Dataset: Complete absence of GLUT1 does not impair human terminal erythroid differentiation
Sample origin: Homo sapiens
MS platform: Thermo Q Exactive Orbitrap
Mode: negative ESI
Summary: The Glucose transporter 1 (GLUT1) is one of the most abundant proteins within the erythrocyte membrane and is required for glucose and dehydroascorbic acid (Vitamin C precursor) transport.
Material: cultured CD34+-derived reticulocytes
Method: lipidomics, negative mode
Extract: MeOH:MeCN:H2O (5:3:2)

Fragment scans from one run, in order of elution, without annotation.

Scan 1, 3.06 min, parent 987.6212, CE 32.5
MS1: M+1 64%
- 76.0355  85
- 83.0125  91
- 149.1087  86
- 205.1599  100
- 633.1757  91

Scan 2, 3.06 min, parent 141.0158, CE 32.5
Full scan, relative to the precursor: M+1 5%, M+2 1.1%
- 59.0124  100
- 83.0238  1

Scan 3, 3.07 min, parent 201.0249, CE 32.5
- 55.9414  2
- 59.0124  100
- 62.8960  2
- 92.1001  3
- 99.9244  7
- 121.9628  2
- 125.0955  2
- 152.8777  2
- 157.0349  8
- 201.0251  13

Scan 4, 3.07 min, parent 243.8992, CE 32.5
- 58.0674  2
- 61.9869  100
- 100.9322  3
- 115.9194  5
- 151.9124  3
- 197.9061  36
- 243.8987  14

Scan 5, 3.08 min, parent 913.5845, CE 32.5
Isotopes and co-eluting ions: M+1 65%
- 257.1544  98
- 381.1058  28
- 550.0790  30
- 672.0781  32
- 773.5804  27
- 913.5816  100

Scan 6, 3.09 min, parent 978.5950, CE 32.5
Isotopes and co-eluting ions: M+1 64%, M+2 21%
- 249.2690  92
- 539.4654  96
- 601.6097  92
- 762.4575  100

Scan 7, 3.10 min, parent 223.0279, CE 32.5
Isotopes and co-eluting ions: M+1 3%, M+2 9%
- 50.0707  1
- 58.9300  1
- 59.0122  1
- 61.9869  1
- 74.9893  5
- 92.0997  4
- 149.0086  3
- 176.8665  1
- 206.9970  2
- 223.0279  100

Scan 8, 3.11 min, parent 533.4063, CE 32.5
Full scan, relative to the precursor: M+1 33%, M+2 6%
- 59.0123  100
- 86.0112  11
- 92.0991  41
- 92.1046  21
- 219.0869  22
- 239.2920  12
- 259.2803  14
- 387.2708  12
- 473.3842  55

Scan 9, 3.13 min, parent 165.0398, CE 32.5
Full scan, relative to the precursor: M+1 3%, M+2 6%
- 63.0663  2
- 74.9891  4
- 79.9557  3
- 91.0206  4
- 92.9997  3
- 111.0902  2
- 149.0084  100
- 152.0615  2
- 165.0402  16

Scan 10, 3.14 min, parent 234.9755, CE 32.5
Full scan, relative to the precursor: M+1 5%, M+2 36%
- 51.8947  2
- 59.0124  100
- 92.0987  7
- 92.1046  4
- 131.9704  2
- 148.9383  4
- 175.8630  2
- 207.9525  6

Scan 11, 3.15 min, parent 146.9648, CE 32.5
- 61.9869  100
- 92.1028  2

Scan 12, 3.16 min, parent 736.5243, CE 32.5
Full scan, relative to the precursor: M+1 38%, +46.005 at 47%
- 61.9869  100
- 78.9576  9
- 168.0419  10
- 227.2014  25

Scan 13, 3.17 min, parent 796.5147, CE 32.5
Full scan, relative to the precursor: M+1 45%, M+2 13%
- 78.9576  21
- 92.1028  9
- 152.9944  44
- 194.7972  8
- 239.2698  9
- 269.2485  100
- 303.2347  17
- 405.2412  21
- 423.2502  12
- 533.0992  8

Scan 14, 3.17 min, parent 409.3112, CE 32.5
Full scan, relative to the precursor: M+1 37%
- 74.0215  3
- 92.1012  4
- 133.0617  4
- 262.7343  4
- 409.3112  100

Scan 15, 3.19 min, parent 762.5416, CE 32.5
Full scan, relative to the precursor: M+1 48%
- 61.9869  100
- 78.9576  19
- 92.0988  25
- 168.0418  19
- 253.2175  15
- 688.5414  11

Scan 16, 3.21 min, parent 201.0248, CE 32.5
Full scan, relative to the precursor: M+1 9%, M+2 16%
- 59.0124  100
- 79.9735  2
- 99.9244  3
- 101.0234  2
- 125.0958  2
- 157.0347  8
- 159.0138  4
- 194.9238  2
- 201.0251  17

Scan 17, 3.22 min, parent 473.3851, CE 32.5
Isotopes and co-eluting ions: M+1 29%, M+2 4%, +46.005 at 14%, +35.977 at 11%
- 55.9697  5
- 92.0985  9
- 118.0070  7
- 219.0867  38
- 387.2765  27
- 457.3539  40
- 473.3856  100

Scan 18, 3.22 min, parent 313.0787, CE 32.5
- 74.9893  17
- 91.0206  100
- 92.0988  23
- 92.9997  13

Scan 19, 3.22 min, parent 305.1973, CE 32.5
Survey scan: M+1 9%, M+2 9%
- 62.8875  10
- 67.9293  10
- 92.0972  20
- 92.1027  39
- 135.0755  10
- 219.0875  95
- 289.1659  38
- 296.8927  12
- 305.1979  100

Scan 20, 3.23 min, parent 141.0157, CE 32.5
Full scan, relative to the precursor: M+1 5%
- 59.0124  100

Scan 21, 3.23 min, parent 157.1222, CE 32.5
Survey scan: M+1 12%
- 57.0331  3
- 59.0123  15
- 92.0994  8
- 98.9377  10
- 109.0850  3
- 113.0590  3
- 113.0956  4
- 113.9249  49
- 114.9326  3
- 157.1223  100

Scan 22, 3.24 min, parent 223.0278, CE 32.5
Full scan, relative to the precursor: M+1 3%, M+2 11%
- 59.0122  3
- 59.9983  2
- 74.9893  4
- 92.0987  3
- 92.1037  3
- 93.0003  3
- 148.9959  3
- 180.8426  3
- 216.2683  2
- 223.0278  100

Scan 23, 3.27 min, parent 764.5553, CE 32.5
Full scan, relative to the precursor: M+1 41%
- 59.0123  8
- 61.9869  100
- 78.9576  15
- 92.0999  6
- 168.0420  10
- 200.7631  2
- 227.2013  44
- 255.2329  38
- 687.5422  4
- 690.5446  5

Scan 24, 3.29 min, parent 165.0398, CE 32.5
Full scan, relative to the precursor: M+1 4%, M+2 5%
- 74.9892  9
- 91.0206  4
- 92.0986  3
- 93.0000  3
- 121.0283  3
- 149.0084  100
- 165.0401  16

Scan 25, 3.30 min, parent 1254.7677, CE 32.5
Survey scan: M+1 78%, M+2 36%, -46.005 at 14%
- 92.1009  100
- 220.0640  17
- 222.9556  16
- 596.9826  20
- 726.1761  21
- 781.4733  18

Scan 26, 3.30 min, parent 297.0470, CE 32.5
- 121.8614  18
- 273.2978  19
- 281.0170  20
- 297.0477  100

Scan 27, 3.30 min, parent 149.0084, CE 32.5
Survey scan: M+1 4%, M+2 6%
- 50.9453  3
- 65.0128  5
- 92.0994  14
- 149.0085  100

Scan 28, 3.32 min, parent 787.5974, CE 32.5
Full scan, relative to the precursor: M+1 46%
- 78.9576  100
- 92.0988  30
- 166.8025  9
- 168.0422  82
- 404.1446  9
- 421.4315  9
- 464.5601  10
- 539.2111  9
- 579.2110  12
- 713.5636  63

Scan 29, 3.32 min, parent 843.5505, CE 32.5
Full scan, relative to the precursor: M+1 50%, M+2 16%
- 59.0123  4
- 61.9869  100
- 92.0981  4
- 92.1043  3
- 255.2329  7
- 256.2349  7
- 257.2397  3
- 303.2337  8
- 304.2355  13
- 305.2396  8

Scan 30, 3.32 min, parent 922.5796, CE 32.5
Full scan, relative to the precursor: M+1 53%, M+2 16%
- 92.1016  61
- 107.0613  9
- 131.8396  9
- 141.0158  100
- 208.1653  12
- 362.6743  10
- 450.4773  10
- 600.4880  12
- 702.1702  10
